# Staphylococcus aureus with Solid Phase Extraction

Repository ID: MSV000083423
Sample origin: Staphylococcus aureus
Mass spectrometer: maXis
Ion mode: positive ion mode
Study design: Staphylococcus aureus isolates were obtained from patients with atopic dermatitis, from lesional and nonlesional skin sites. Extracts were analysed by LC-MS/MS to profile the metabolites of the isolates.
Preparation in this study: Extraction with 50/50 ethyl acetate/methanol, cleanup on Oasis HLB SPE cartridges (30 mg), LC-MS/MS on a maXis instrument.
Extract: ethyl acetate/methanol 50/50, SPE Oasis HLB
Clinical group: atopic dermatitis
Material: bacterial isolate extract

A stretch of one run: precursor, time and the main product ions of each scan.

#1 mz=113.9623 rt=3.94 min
>50%: 113.9621 / 112.5117
20-50%: 112.9685

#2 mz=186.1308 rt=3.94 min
>50%: 163.1127
20-50%: 186.1335 / 181.1271 / 130.9947 / 84.9563
5-20%: 145.1068 / 164.1090 / 121.0668 / 180.0162 / 143.9960

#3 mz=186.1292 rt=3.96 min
>50%: 163.1149 / 186.1318
20-50%: 148.0884 / 107.0466
5-20%: 75.0255 / 105.9316 / 99.1207 / 127.0926 / 164.1101 / 180.0235

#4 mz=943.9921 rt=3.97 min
>50%: 944.0031
5-20%: 887.4273 / 155.0657 / 263.1346 / 465.2136 / 109.1109 / 472.2659 / 720.3466 / 290.0347 / 818.3729

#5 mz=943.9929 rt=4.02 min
>50%: 943.9939
5-20%: 802.4585 / 345.1764 / 435.2002 / 249.1381 / 525.3160 / 318.1317 / 341.1575 / 672.2637 / 684.1110

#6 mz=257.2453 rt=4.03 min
>50%: 97.0653 / 139.1093 / 238.0683 / 195.0254 / 241.1893
20-50%: 176.9197
5-20%: 175.0559

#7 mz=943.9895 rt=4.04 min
>50%: 943.9901
5-20%: 193.0702 / 252.1438 / 296.1996 / 633.3015 / 326.1415 / 572.3580 / 426.7036 / 397.1869 / 344.1721

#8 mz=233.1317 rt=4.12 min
>50%: 218.0968 / 117.0691 / 218.1142 / 107.0129
20-50%: 145.0453 / 168.9191

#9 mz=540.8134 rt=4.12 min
>50%: 132.1015
20-50%: 342.1786 / 474.2675 / 473.2733 / 320.9052 / 492.3214 / 480.4834 / 508.2721 / 217.1338 / 498.4998

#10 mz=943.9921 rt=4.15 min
>50%: 943.9967
5-20%: 725.4473 / 731.3695 / 245.1173 / 765.6932 / 830.5140 / 553.2197 / 840.8960 / 107.9674 / 404.2298

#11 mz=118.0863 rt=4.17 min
>50%: 118.0870
5-20%: 107.5227

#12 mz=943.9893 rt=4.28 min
>50%: 943.9966
5-20%: 442.8735 / 474.2975 / 902.1743 / 245.9791 / 326.8987 / 436.8894 / 745.3417 / 821.8965 / 568.2933

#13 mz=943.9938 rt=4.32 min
>50%: 943.9968
5-20%: 143.0638 / 501.2455 / 464.9518 / 669.2067 / 448.1467 / 450.2121 / 863.7795 / 413.2676 / 786.2682

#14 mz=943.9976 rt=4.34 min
>50%: 943.9897
5-20%: 396.2613 / 228.9720 / 718.0139 / 491.0642 / 314.2032 / 790.9962 / 268.0947 / 543.3452 / 127.0410

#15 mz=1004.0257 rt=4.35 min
>50%: 943.9974
20-50%: 944.9975
5-20%: 945.0460 / 961.2343 / 414.9532 / 943.8695 / 245.1223 / 825.4974 / 663.2109 / 482.2226

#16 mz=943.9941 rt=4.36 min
>50%: 943.9910
5-20%: 743.8924 / 424.9671 / 344.1807 / 420.9652 / 164.0832 / 261.2058 / 209.0866
<5%: 381.1815 / 940.9875

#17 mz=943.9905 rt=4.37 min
>50%: 943.9959
5-20%: 621.1124 / 376.2336 / 378.1688 / 416.8456
<5%: 96.9169 / 859.9214 / 339.2185 / 440.2858 / 504.8507

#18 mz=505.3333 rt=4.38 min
>50%: 505.3316
5-20%: 118.0013 / 503.3207 / 315.1133 / 201.1640 / 464.1917
<5%: 363.0009 / 444.9868

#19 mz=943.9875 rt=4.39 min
>50%: 943.9951
5-20%: 239.8810 / 664.2676 / 318.1296 / 235.1248 / 496.9189 / 214.0945 / 695.1761 / 677.9717
<5%: 680.3359

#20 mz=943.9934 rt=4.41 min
>50%: 943.9914
5-20%: 621.9584 / 97.0624 / 298.9503 / 655.0440 / 205.1152 / 155.0741 / 727.9537 / 563.9867 / 678.9172

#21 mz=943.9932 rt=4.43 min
>50%: 943.9949
5-20%: 411.1580 / 378.8860 / 648.8505 / 907.0532 / 942.0120 / 270.0510 / 357.1289 / 604.3090 / 173.0787

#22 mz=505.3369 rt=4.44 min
>50%: 505.3347
5-20%: 250.1714 / 308.0028 / 384.2589 / 336.8922 / 483.7257

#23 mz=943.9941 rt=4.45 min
>50%: 943.9832
5-20%: 748.7750 / 229.1512 / 480.8472 / 275.1975 / 431.9506 / 701.0582 / 345.1472 / 173.0552 / 199.0931

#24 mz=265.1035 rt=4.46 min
>50%: 265.1053
5-20%: 263.1670 / 243.9974 / 165.1087 / 241.8880 / 258.9011
<5%: 185.0448 / 185.1275

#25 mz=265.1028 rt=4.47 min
>50%: 265.1018
5-20%: 93.0647 / 160.1053 / 111.1157 / 249.1473 / 224.0656 / 167.1413
<5%: 205.1896

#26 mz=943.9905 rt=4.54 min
>50%: 943.9913
5-20%: 199.1042 / 424.4761 / 389.1502 / 282.8329 / 848.7518 / 314.9464 / 696.3156 / 750.6672 / 315.1301

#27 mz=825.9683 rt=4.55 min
>50%: 825.9617
20-50%: 581.9272 / 693.9568
5-20%: 264.8815 / 246.8991 / 337.9054 / 233.9360 / 272.8933 / 469.9312 / 716.6462

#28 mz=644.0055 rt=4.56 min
>50%: 644.0062
5-20%: 224.2034 / 377.2279 / 241.1078 / 365.1968 / 231.9250 / 428.9377 / 506.9745 / 586.9841 / 625.1089

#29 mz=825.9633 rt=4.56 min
>50%: 825.9634
5-20%: 357.9066 / 693.9424 / 723.9384 / 301.9224 / 627.3646 / 238.9507 / 577.9952 / 248.8911 / 237.9753

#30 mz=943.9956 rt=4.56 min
>50%: 944.0073
5-20%: 423.1379 / 340.2043 / 538.9125 / 942.3992 / 859.1445 / 541.0129 / 358.8645 / 445.3000 / 882.8912
